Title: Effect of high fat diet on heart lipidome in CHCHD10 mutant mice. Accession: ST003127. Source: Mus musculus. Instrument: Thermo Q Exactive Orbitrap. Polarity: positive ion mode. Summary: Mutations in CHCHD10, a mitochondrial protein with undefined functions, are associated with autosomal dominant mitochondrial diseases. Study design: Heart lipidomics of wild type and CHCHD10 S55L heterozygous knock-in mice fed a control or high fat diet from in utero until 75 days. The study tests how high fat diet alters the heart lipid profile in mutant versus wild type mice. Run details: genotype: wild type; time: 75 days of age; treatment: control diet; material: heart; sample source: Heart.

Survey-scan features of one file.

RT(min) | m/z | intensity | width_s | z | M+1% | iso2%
23.03 | 826.6727 | 1.0e6 | 9 | - | - | -
23.05 | 478.4481 | 1.5e6 | 8 | - | - | -
23.05 | 782.6157 | 1.5e6 | 7 | - | - | -
23.05 | 475.4292 | 1.3e6 | 9 | - | - | -
23.07 | 456.3183 | 5.2e6 | 7 | - | - | -
23.07 | 327.3038 | 4.5e6 | 9 | - | - | -
23.07 | 617.4548 | 4.2e6 | 9 | 1 | 49 | 16
23.07 | 796.7076 | 4.1e6 | 8 | - | - | -
23.07 | 727.5656 | 4.1e6 | 8 | 1 | 65 | -
23.07 | 631.4714 | 3.7e6 | 9 | 1 | 22 | -
23.07 | 495.3463 | 3.2e6 | 7 | - | - | -
23.07 | 657.4866 | 2.7e6 | 7 | - | - | -
23.07 | 589.4247 | 2.7e6 | 9 | 1 | 48 | -
23.07 | 643.4714 | 2.5e6 | 7 | - | - | -
23.07 | 427.2835 | 2.3e6 | 9 | - | - | -
23.07 | 409.3820 | 2.3e6 | 9 | - | - | -
23.07 | 463.4291 | 2.0e6 | 9 | 1 | 36 | -
23.07 | 522.3649 | 1.7e6 | 6 | - | - | -
23.07 | 381.2416 | 1.7e6 | 8 | - | - | -
23.07 | 612.5580 | 1.6e6 | 9 | - | - | -
23.07 | 435.3981 | 9.1e5 | 6 | - | - | -
23.07 | 753.5794 | 7.9e5 | 8 | - | - | -
23.07 | 371.2212 | 7.8e5 | 9 | - | - | -
23.07 | 449.4133 | 7.6e5 | 7 | - | - | -
23.07 | 273.2571 | 6.9e5 | 11 | - | - | -
23.07 | 533.5080 | 6.4e5 | 9 | - | - | -
23.07 | 353.3197 | 6.3e5 | 11 | - | - | -
23.07 | 449.3043 | 4.9e5 | 8 | - | - | -
23.09 | 507.3460 | 5.9e6 | 7 | 1 | 37 | -
23.09 | 838.6653 | 5.3e6 | 7 | - | - | -
23.09 | 331.1897 | 4.7e6 | 8 | - | - | -
23.09 | 888.7638 | 4.7e6 | 18 | 1 | 69 | -
23.09 | 481.3302 | 4.6e6 | 7 | 1 | 29 | -
23.09 | 599.5529 | 4.3e6 | 9 | 1 | 54 | -
23.09 | 796.5531 | 4.2e6 | 7 | - | - | -
23.09 | 545.5076 | 3.8e6 | 8 | 1 | 43 | -
23.09 | 387.2520 | 3.8e6 | 8 | 1 | 21 | -
23.09 | 685.5182 | 3.5e6 | 8 | 1 | 55 | -
23.09 | 563.4090 | 3.5e6 | 7 | 1 | 43 | -
23.09 | 549.3931 | 3.2e6 | 8 | 1 | 42 | -
23.09 | 395.3664 | 3.2e6 | 9 | 1 | 24 | -
23.09 | 1143.3657 | 3.1e6 | 7 | 1 | 78 | -
23.09 | 823.6570 | 2.7e6 | 9 | 1 | 81 | -
23.09 | 465.4448 | 2.2e6 | 7 | 1 | 26 | -
23.09 | 319.1899 | 2.0e6 | 8 | - | - | -
23.09 | 367.3352 | 1.9e6 | 5 | - | - | -
23.09 | 1142.3658 | 1.9e6 | 7 | - | - | -
23.09 | 259.2415 | 1.8e6 | 8 | - | - | -
23.09 | 537.3919 | 1.7e6 | 8 | - | - | -
23.09 | 407.3661 | 1.7e6 | 6 | - | - | -
23.09 | 731.5738 | 1.7e6 | 9 | - | - | -
23.09 | 355.3350 | 1.6e6 | 8 | - | - | -
23.09 | 597.5386 | 1.5e6 | 6 | - | - | -
23.09 | 313.2881 | 1.5e6 | 6 | - | - | -
23.09 | 285.2570 | 1.5e6 | 8 | - | - | -
23.09 | 611.5549 | 1.1e6 | 11 | - | - | -
23.09 | 271.2414 | 8.3e5 | 8 | - | - | -
23.09 | 383.3661 | 7.0e5 | 9 | - | - | -
23.09 | 287.2729 | 6.0e5 | 5 | - | - | -
23.09 | 333.2055 | 5.8e5 | 9 | - | - | -
23.09 | 543.4912 | 5.8e5 | 11 | - | - | -
23.09 | 325.2887 | 5.2e5 | 11 | - | - | -
23.09 | 367.2259 | 4.6e5 | 9 | - | - | -
23.11 | 833.5831 | 4.0e6 | 11 | - | - | -
23.11 | 914.7787 | 3.7e6 | 19 | 1 | 50 | -
23.11 | 531.4072 | 3.0e6 | 164 | 1 | 47 | -
23.11 | 477.4448 | 2.8e6 | 8 | - | - | -
23.11 | 341.3196 | 2.7e6 | 6 | - | - | -
23.11 | 521.3618 | 2.6e6 | 11 | - | - | -
23.11 | 413.2680 | 2.2e6 | 8 | - | - | -
23.11 | 439.2836 | 2.1e6 | 9 | - | - | -
23.11 | 585.5385 | 2.0e6 | 9 | 1 | 31 | -
23.11 | 381.3509 | 1.7e6 | 8 | - | - | -
23.11 | 299.2728 | 1.3e6 | 5 | - | - | -
23.11 | 725.5481 | 1.3e6 | 9 | - | - | -
23.11 | 345.2053 | 8.5e5 | 12 | - | - | -
23.11 | 385.2365 | 7.6e5 | 5 | - | - | -
23.11 | 421.3822 | 5.1e5 | 9 | - | - | -
23.11 | 369.3511 | 4.5e5 | 26 | - | - | -
23.13 | 862.7467 | 6.1e6 | 15 | 1 | 56 | -
23.13 | 912.7626 | 1.9e6 | 11 | - | - | -
23.13 | 781.6105 | 1.6e6 | 11 | - | - | -
23.13 | 263.1272 | 1.5e6 | 6 | - | - | -
23.13 | 453.2993 | 1.4e6 | 8 | - | - | -
23.13 | 658.4896 | 1.3e6 | 7 | - | - | -
23.13 | 469.3310 | 1.2e6 | 12 | - | - | -
23.13 | 423.2882 | 1.1e6 | 8 | - | - | -
23.13 | 328.3075 | 1.0e6 | 8 | - | - | -
23.13 | 355.2259 | 7.4e5 | 12 | - | - | -
23.13 | 385.2730 | 5.5e5 | 26 | - | - | -
23.15 | 828.6819 | 5.8e6 | 12 | 1 | 65 | 27
23.15 | 864.7055 | 5.2e6 | 12 | 1 | 56 | -
23.15 | 762.6593 | 3.3e6 | 20 | 1 | 62 | -
23.15 | 637.6108 | 1.0e6 | 4 | - | - | -
23.15 | 339.2887 | 1.0e6 | 6 | - | - | -
23.15 | 950.7317 | 1.0e6 | 5 | - | - | -
23.15 | 678.6756 | 6.8e5 | 8 | - | - | -
23.17 | 938.7786 | 1.7e6 | 13 | 1 | 58 | -
23.17 | 966.7530 | 1.5e6 | 8 | 1 | 62 | -
23.17 | 651.5337 | 6.9e5 | 15 | - | - | -
23.19 | 802.6911 | 9.8e5 | 11 | 1 | 53 | -
23.19 | 811.6016 | 8.0e5 | 31 | - | - | -
23.19 | 604.6022 | 6.6e5 | 6 | - | - | -
23.19 | 808.5811 | 5.9e5 | 23 | - | - | -
23.19 | 769.5569 | 5.5e5 | 6 | - | - | -
23.19 | 482.4043 | 4.5e5 | 40 | - | - | -
23.21 | 788.6749 | 4.6e6 | 13 | 1 | 57 | -
23.21 | 890.7220 | 3.0e6 | 15 | 1 | 71 | -
23.21 | 630.5525 | 2.3e6 | 20 | - | - | -
23.21 | 648.7376 | 9.4e5 | 8 | 1 | 50 | -
23.21 | 940.7372 | 9.1e5 | 6 | - | - | -
23.21 | 964.7925 | 8.8e5 | 7 | - | - | -
23.21 | 750.6595 | 8.1e5 | 7 | 1 | 29 | -
23.21 | 761.5866 | 7.5e5 | 24 | - | - | -
23.21 | 782.5696 | 7.3e5 | 26 | - | - | -
23.21 | 574.4903 | 5.8e5 | 14 | - | - | -
23.21 | 1190.7607 | 4.7e5 | 5 | - | - | -
23.21 | 617.5126 | 3.8e5 | 9 | - | - | -
23.21 | 751.5605 | 3.8e5 | 11 | - | - | -
23.21 | 995.3289 | 3.8e5 | 8 | - | - | -
23.21 | 696.6854 | 3.7e5 | 6 | - | - | -
23.21 | 680.4785 | 3.3e5 | 23 | - | - | -
23.21 | 650.5209 | 3.2e5 | 12 | - | - | -
23.23 | 854.7219 | 5.4e6 | 6 | 1 | 52 | -
23.23 | 604.5362 | 3.3e6 | 21 | 1 | 23 | -
23.23 | 776.6747 | 8.0e5 | 11 | 1 | 43 | -
23.23 | 758.5675 | 7.9e5 | 19 | 1 | 47 | -
23.23 | 754.7275 | 4.2e5 | 6 | - | - | -
23.23 | 920.3102 | 4.1e5 | 7 | 1 | 69 | -
23.23 | 734.5685 | 3.9e5 | 17 | - | - | -
23.23 | 549.4866 | 3.9e5 | 13 | - | - | -
23.23 | 862.8918 | 3.7e5 | 6 | - | - | -
23.23 | 587.5401 | 3.7e5 | 13 | - | - | -
23.23 | 732.7214 | 3.6e5 | 8 | - | - | -
23.23 | 710.7004 | 3.6e5 | 8 | - | - | -
23.23 | 633.5295 | 3.0e5 | 16 | - | - | -
23.23 | 565.5659 | 2.9e5 | 12 | - | - | -
23.23 | 704.6906 | 2.6e5 | 7 | - | - | -
23.25 | 992.7686 | 4.9e6 | 8 | 1 | 77 | -
23.25 | 1032.8340 | 4.8e6 | 10 | 1 | 69 | 29
23.25 | 838.6904 | 2.3e6 | 9 | 1 | 41 | -
23.25 | 815.6947 | 1.9e6 | 10 | - | - | -
23.25 | 724.7161 | 1.3e6 | 10 | 1 | 39 | -
23.25 | 788.6156 | 9.7e5 | 27 | - | - | -
23.25 | 710.6650 | 8.4e5 | 7 | 1 | 39 | -
23.25 | 794.6444 | 8.1e5 | 13 | - | - | -
23.25 | 1187.7497 | 6.4e5 | 14 | 1 | 61 | -
23.25 | 388.3413 | 5.8e5 | 27 | - | - | -
23.25 | 634.5399 | 5.3e5 | 22 | - | - | -
23.25 | 844.7095 | 4.8e5 | 5 | - | - | -
23.25 | 846.2902 | 4.8e5 | 10 | 1 | 58 | -
23.25 | 787.6663 | 4.6e5 | 13 | - | - | -
23.25 | 894.8075 | 4.5e5 | 11 | 1 | 61 | -
23.25 | 614.5711 | 4.3e5 | 19 | - | - | -
23.25 | 1042.7830 | 3.8e5 | 6 | - | - | -
23.25 | 607.5649 | 3.5e5 | 11 | - | - | -
23.25 | 811.7200 | 3.2e5 | 8 | - | - | -
23.27 | 878.7215 | 5.7e6 | 8 | 1 | 67 | -
23.27 | 738.6594 | 4.7e6 | 10 | 1 | 53 | -
23.27 | 904.7368 | 4.5e6 | 8 | 1 | 70 | -
23.27 | 712.6440 | 2.3e6 | 10 | 1 | 55 | 17
23.27 | 631.5653 | 8.7e5 | 17 | 1 | 39 | -
23.27 | 997.8662 | 8.0e5 | 7 | 1 | 62 | -
23.27 | 1023.8815 | 7.9e5 | 8 | 1 | 83 | 30
23.27 | 680.6909 | 7.7e5 | 7 | - | - | -
23.27 | 836.6127 | 6.1e5 | 23 | 1 | 54 | -
23.27 | 635.5410 | 5.4e5 | 11 | - | - | -
23.27 | 931.7557 | 4.9e5 | 13 | - | - | -
23.27 | 956.8055 | 4.9e5 | 8 | - | - | -
23.27 | 522.5602 | 4.8e5 | 7 | - | - | -
23.27 | 1068.3482 | 4.7e5 | 12 | 1 | 56 | -
23.27 | 642.6021 | 4.6e5 | 16 | - | - | -
23.27 | 551.5029 | 4.1e5 | 12 | - | - | -
23.27 | 633.6364 | 4.1e5 | 7 | - | - | -
23.27 | 657.5813 | 4.0e5 | 16 | 1 | 56 | -
23.27 | 398.4352 | 3.3e5 | 5 | - | - | -
23.27 | 996.3274 | 3.2e5 | 8 | - | - | -
23.27 | 636.6277 | 3.0e5 | 7 | - | - | -
23.27 | 834.7169 | 3.0e5 | 8 | - | - | -
23.27 | 550.6278 | 2.9e5 | 20 | - | - | -
23.27 | 638.5706 | 2.8e5 | 18 | - | - | -
23.27 | 618.6174 | 2.5e5 | 6 | - | - | -
23.29 | 838.7474 | 4.4e6 | 8 | 1 | 60 | 16
23.29 | 1070.8498 | 1.5e6 | 10 | 1 | 66 | 31
23.29 | 1018.7836 | 1.5e6 | 12 | - | - | -
23.29 | 338.3410 | 7.4e5 | 26 | - | - | -
23.29 | 737.0566 | 7.1e5 | 22 | - | - | -
23.29 | 802.7639 | 6.0e5 | 16 | - | - | -
23.29 | 920.8238 | 6.0e5 | 12 | - | - | -
23.29 | 982.8203 | 5.7e5 | 10 | 1 | 63 | -
23.29 | 1100.8619 | 5.4e5 | 6 | - | - | -
23.29 | 822.7531 | 4.1e5 | 17 | 1 | 53 | -
23.29 | 341.3044 | 3.7e5 | 22 | - | - | -
23.29 | 676.9991 | 3.6e5 | 16 | - | - | -
23.29 | 1049.8967 | 3.3e5 | 6 | - | - | -
23.29 | 664.9446 | 3.1e5 | 17 | - | - | -
23.29 | 490.4248 | 3.1e5 | 11 | - | - | -
23.29 | 537.5347 | 2.8e5 | 18 | - | - | -
23.29 | 833.4709 | 2.6e5 | 7 | - | - | -
23.31 | 916.7372 | 2.8e6 | 15 | 1 | 69 | -
